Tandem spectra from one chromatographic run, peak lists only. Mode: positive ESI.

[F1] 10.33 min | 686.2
mz = [430.7, 428.8, 429.8, 685.8, 358.4, 359.5, 356.9, 360.6, 354.8, 446.7];
relInt = [100, 57, 50, 42, 16, 13, 11, 10, 10, 5];

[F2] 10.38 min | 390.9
mz = [148.8, 278.6, 166.7, 260.4, 112.6, 165.7, 277.6];
relInt = [100, 89, 47, 28, 4, 4, 2];

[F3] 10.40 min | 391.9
mz = [278.6, 148.9, 260.4, 166.6, 112.5, 390.0, 259.5, 258.7, 277.6, 279.6];
relInt = [100, 70, 66, 30, 8, 5, 4, 3, 3, 2];

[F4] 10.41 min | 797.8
mz = [737.7, 797.9, 589.8, 793.4, 515.8, 735.1, 535.0, 754.1, 328.5, 649.9];
relInt = [100, 92, 60, 35, 31, 28, 26, 23, 19, 15];

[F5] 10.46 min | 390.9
mz = [148.9, 278.6, 166.7, 260.5, 259.5, 112.7, 112.0];
relInt = [100, 80, 45, 16, 5, 3, 2];

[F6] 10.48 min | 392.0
mz = [278.6, 148.8, 260.3, 166.6, 112.5, 259.3, 279.6, 149.8, 277.4];
relInt = [100, 78, 63, 30, 7, 6, 4, 4, 2];

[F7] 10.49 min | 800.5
mz = [794.6, 739.7, 800.4, 346.0, 543.3, 791.2, 725.1, 591.7, 695.8, 597.8];
relInt = [100, 98, 79, 49, 49, 47, 41, 40, 30, 29];

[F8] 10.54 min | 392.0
mz = [278.6, 148.9, 260.4, 166.7, 259.6, 279.7, 112.5];
relInt = [100, 55, 49, 21, 10, 4, 3];

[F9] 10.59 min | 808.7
mz = [733.8, 785.3, 755.9, 622.5, 590.3, 550.0, 559.0, 677.1, 508.8, 735.2];
relInt = [100, 64, 58, 54, 43, 43, 41, 33, 30, 29];

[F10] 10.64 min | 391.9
mz = [278.6, 148.9, 260.5, 166.6, 259.8, 112.6, 279.7];
relInt = [100, 88, 56, 38, 26, 7, 4];

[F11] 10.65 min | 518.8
mz = [298.4, 502.7, 361.6, 504.8, 501.4, 418.5, 424.5, 431.6, 293.6, 489.5];
relInt = [100, 92, 37, 33, 27, 25, 25, 19, 18, 13];

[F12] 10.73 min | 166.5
mz = [166.8, 148.7, 119.8, 152.5, 120.8, 134.5, 164.9, 147.8, 137.6, 105.0];
relInt = [100, 95, 64, 36, 33, 27, 12, 9, 8, 8];

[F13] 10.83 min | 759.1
mz = [298.5, 502.7, 428.7, 503.7, 299.6, 358.5, 429.8, 359.5, 740.6, 280.9];
relInt = [100, 94, 46, 43, 31, 18, 16, 11, 9, 8];

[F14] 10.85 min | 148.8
mz = [148.9, 130.7, 133.5, 116.4, 134.4, 147.1, 72.7, 119.7, 129.2, 135.4];
relInt = [100, 16, 5, 5, 4, 4, 4, 2, 2, 2];

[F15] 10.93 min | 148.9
mz = [148.8, 130.5, 116.6, 72.1, 117.9, 131.8, 134.6, 120.8, 122.9];
relInt = [100, 8, 8, 5, 5, 3, 3, 2, 1];

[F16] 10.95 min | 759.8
mz = [503.7, 298.5, 502.7, 429.7, 299.5, 428.8, 358.4, 280.9, 504.7, 300.4];
relInt = [100, 94, 54, 48, 47, 28, 22, 19, 18, 18];

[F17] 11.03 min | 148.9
mz = [148.9, 116.5, 134.3, 130.7, 86.7, 121.0, 130.0, 119.7, 102.7, 118.7];
relInt = [100, 12, 9, 5, 3, 3, 2, 2, 2, 1];

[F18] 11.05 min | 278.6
mz = [204.6, 259.8, 278.9, 228.5, 166.6, 249.5, 260.7, 277.0, 262.9, 148.7];
relInt = [100, 41, 40, 38, 35, 26, 19, 18, 17, 17];

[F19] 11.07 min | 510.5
mz = [268.9, 501.6, 437.2, 382.0, 383.5, 340.3, 466.9, 465.0, 447.6, 300.9];
relInt = [100, 76, 63, 62, 57, 56, 55, 52, 52, 51];

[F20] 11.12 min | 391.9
mz = [278.6, 148.9, 260.0, 166.7, 260.6, 112.5, 259.1, 279.7];
relInt = [100, 73, 32, 27, 24, 5, 4, 2];

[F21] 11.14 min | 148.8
mz = [148.8, 130.7, 134.3, 147.2, 130.1, 85.8, 86.9, 116.5, 100.7];
relInt = [100, 17, 6, 6, 6, 2, 2, 2, 1];

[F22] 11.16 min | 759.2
mz = [502.7, 298.5, 503.7, 299.5, 428.7, 429.8, 758.8, 358.5, 740.6, 280.7];
relInt = [100, 93, 44, 41, 40, 27, 22, 19, 15, 13];

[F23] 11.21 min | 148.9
mz = [148.8, 130.6, 116.5, 72.8, 89.6, 86.1, 134.4, 99.7, 100.6, 104.7];
relInt = [100, 15, 12, 10, 5, 2, 2, 2, 1, 1];

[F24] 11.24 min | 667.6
mz = [648.4, 464.6, 623.1, 653.5, 555.7, 583.4, 455.6, 477.7, 454.9, 637.8];
relInt = [100, 74, 73, 50, 50, 45, 40, 38, 37, 32];

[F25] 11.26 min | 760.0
mz = [503.7, 298.5, 502.7, 299.5, 504.8, 428.8, 300.6, 429.8, 430.7, 280.9];
relInt = [100, 87, 77, 62, 49, 43, 43, 42, 36, 25];

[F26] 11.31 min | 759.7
mz = [298.5, 503.7, 299.6, 502.7, 429.7, 428.7, 741.5, 358.4, 297.4, 282.9];
relInt = [100, 83, 49, 42, 36, 25, 12, 9, 9, 7];

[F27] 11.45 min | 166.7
mz = [166.8, 148.7, 152.4, 138.8, 122.8, 104.7, 149.4, 147.7, 162.9, 120.6];
relInt = [100, 37, 16, 6, 4, 4, 3, 3, 3, 2];

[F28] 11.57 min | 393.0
mz = [279.6, 148.9, 149.8, 261.5, 260.6, 278.7, 166.5, 280.6, 167.7, 259.6];
relInt = [100, 91, 56, 54, 48, 46, 23, 17, 16, 8];

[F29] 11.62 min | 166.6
mz = [166.8, 148.8, 147.7, 104.8, 120.6, 151.8, 123.8, 134.0, 122.6, 138.8];
relInt = [100, 36, 10, 7, 7, 6, 5, 5, 4, 4];

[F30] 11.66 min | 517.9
mz = [508.1, 517.6, 488.4, 361.7, 365.7, 329.5, 433.5, 432.9, 379.3, 229.6];
relInt = [100, 75, 75, 59, 46, 35, 23, 20, 14, 14];

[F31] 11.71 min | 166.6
mz = [166.8, 148.7, 152.5, 134.5, 138.8, 120.7, 104.7, 164.7, 151.5, 149.8];
relInt = [100, 41, 13, 12, 12, 9, 8, 6, 3, 3];

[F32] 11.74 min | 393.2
mz = [279.7, 148.9, 149.9, 280.6, 166.7, 167.7, 278.6, 150.8, 260.5, 168.7];
relInt = [100, 99, 69, 53, 37, 35, 28, 26, 24, 24];

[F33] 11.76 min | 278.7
mz = [204.5, 278.8, 148.9, 260.7, 250.7, 166.4, 124.4, 260.1, 146.9, 261.7];
relInt = [100, 36, 32, 15, 11, 9, 8, 7, 6, 5];

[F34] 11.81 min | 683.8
mz = [428.7, 358.4, 354.8, 298.4, 683.9, 555.2, 669.3, 445.1, 356.4, 340.6];
relInt = [100, 29, 18, 13, 7, 6, 5, 4, 4, 3];

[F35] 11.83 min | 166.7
mz = [166.8, 148.7, 119.7, 152.5, 149.7, 138.9, 120.7, 122.7, 106.9, 83.7];
relInt = [100, 67, 25, 9, 7, 7, 7, 4, 3, 3];

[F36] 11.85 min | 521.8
mz = [409.6, 395.5, 351.1, 521.9, 333.6, 297.5, 505.7, 365.6, 470.4, 176.3];
relInt = [100, 62, 12, 9, 8, 7, 3, 3, 3, 3];

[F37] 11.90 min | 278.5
mz = [260.7, 259.9, 242.2, 204.6, 166.0, 249.5, 115.6, 166.7, 263.5, 246.0];
relInt = [100, 66, 61, 40, 31, 26, 21, 18, 18, 15];

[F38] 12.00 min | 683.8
mz = [428.8, 358.3, 354.8, 683.8, 444.7, 639.9, 372.3, 268.7];
relInt = [100, 31, 12, 5, 4, 3, 3, 2];

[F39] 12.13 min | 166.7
mz = [166.7, 148.7, 152.5, 134.5, 149.7, 138.8, 120.7, 148.0, 137.7, 119.8];
relInt = [100, 73, 23, 13, 9, 8, 7, 5, 4, 4];

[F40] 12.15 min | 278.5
mz = [204.5, 260.8, 278.8, 263.3, 259.7, 199.0, 166.5, 250.6, 149.0, 248.8];
relInt = [100, 85, 77, 40, 25, 22, 22, 20, 17, 15];

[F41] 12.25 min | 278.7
mz = [204.6, 278.9, 260.6, 148.8, 166.6, 203.7, 178.7, 188.9, 223.0, 196.4];
relInt = [100, 90, 69, 59, 32, 23, 12, 11, 10, 8];

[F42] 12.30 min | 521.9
mz = [409.7, 395.4, 521.8, 351.3, 333.7, 297.5];
relInt = [100, 45, 13, 12, 6, 5];

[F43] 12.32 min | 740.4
mz = [740.1, 691.0, 654.3, 459.2, 723.8, 511.8, 656.0, 638.7, 722.1];
relInt = [100, 42, 22, 17, 15, 13, 8, 7, 4];

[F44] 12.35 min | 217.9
mz = [200.7, 154.6, 182.6, 200.0, 217.8, 185.7, 145.1, 198.7, 204.4, 164.2];
relInt = [100, 86, 63, 46, 27, 17, 9, 8, 7, 6];

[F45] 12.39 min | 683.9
mz = [428.7, 358.3, 354.7, 683.7, 284.5, 400.5, 356.3, 372.6, 446.6, 460.2];
relInt = [100, 45, 11, 11, 6, 6, 5, 3, 2, 2];

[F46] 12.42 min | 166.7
mz = [166.8, 148.8, 149.6, 120.7, 104.8, 134.5, 147.4, 152.4, 124.5, 119.8];
relInt = [100, 85, 15, 11, 8, 8, 8, 8, 7, 6];

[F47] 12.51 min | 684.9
mz = [428.7, 429.8, 358.5, 683.2, 354.8, 359.5, 444.7, 684.9, 355.8, 666.1];
relInt = [100, 44, 19, 16, 14, 8, 7, 4, 4, 3];

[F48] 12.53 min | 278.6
mz = [204.6, 148.7, 260.7, 242.3, 238.1, 278.8, 166.8, 249.6, 168.7, 96.7];
relInt = [100, 80, 60, 39, 36, 35, 35, 35, 14, 14];

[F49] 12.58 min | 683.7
mz = [428.7, 358.4, 354.7, 284.7, 418.5, 444.8, 446.4, 683.9];
relInt = [100, 27, 10, 5, 3, 2, 2, 2];

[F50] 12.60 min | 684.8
mz = [428.7, 429.8, 358.5, 354.8, 284.6, 359.4, 666.7, 685.0, 355.7, 372.4];
relInt = [100, 37, 16, 11, 5, 5, 5, 4, 4, 4];

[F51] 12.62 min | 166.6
mz = [166.8, 148.7, 138.8, 104.7, 120.9, 83.7, 148.0, 149.8, 124.4, 96.5];
relInt = [100, 62, 9, 7, 7, 6, 6, 5, 4, 3];

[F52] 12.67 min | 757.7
mz = [298.5, 502.6, 428.8, 358.4, 297.5, 280.9, 324.9, 282.4, 414.6, 268.7];
relInt = [100, 87, 30, 28, 14, 13, 9, 8, 8, 8];

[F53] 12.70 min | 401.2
mz = [318.7, 339.1, 173.4, 304.4, 210.0, 340.7, 365.7, 295.8, 342.4, 212.8];
relInt = [100, 76, 62, 61, 56, 50, 45, 41, 38, 38];

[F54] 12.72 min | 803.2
mz = [413.0, 803.0, 588.8];
relInt = [100, 49, 6];

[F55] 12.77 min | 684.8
mz = [428.8, 429.8, 358.5, 354.8, 359.5, 370.7, 445.9, 666.5, 324.8, 355.8];
relInt = [100, 31, 15, 11, 10, 3, 3, 3, 3, 2];

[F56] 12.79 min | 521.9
mz = [409.6, 395.6, 521.8, 297.5, 333.5, 351.4, 394.4, 350.7, 349.5];
relInt = [100, 38, 18, 6, 5, 5, 4, 4, 3];

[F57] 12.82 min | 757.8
mz = [298.4, 502.7, 428.6, 358.4, 266.8, 280.8, 344.5, 414.9, 284.7, 297.3];
relInt = [100, 54, 31, 19, 12, 10, 8, 4, 4, 4];

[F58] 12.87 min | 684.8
mz = [428.7, 429.7, 354.8, 358.5, 683.2, 359.5, 684.6, 355.8, 444.7, 666.6];
relInt = [100, 29, 18, 16, 8, 7, 5, 4, 3, 2];

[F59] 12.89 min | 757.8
mz = [298.5, 502.7, 428.8, 284.3, 358.4, 280.8, 341.3, 354.8, 282.5, 740.7];
relInt = [100, 33, 28, 11, 10, 7, 6, 6, 6, 6];

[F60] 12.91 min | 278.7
mz = [204.5, 148.9, 278.8, 260.3, 166.7, 248.8, 261.1, 263.9, 166.1, 237.1];
relInt = [100, 38, 34, 31, 20, 11, 10, 10, 7, 5];

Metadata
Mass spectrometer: LCQ Advantage
Study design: Pseudomonas aeruginosa PA14 was grown with or without the bile acid taurolithocholic acid (TLCA) to see how it alters specialized metabolism. Extracts were separated into fractions A-G and analysed by tandem MS, with media-only and media plus TLCA controls.
Run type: medium control
Treatment: untreated
Study: Biofilm inhibitor taurolithocholic acid alters colony morphology, specialized metabolism, and virulence of Pseudomonas aeruginosa
Repository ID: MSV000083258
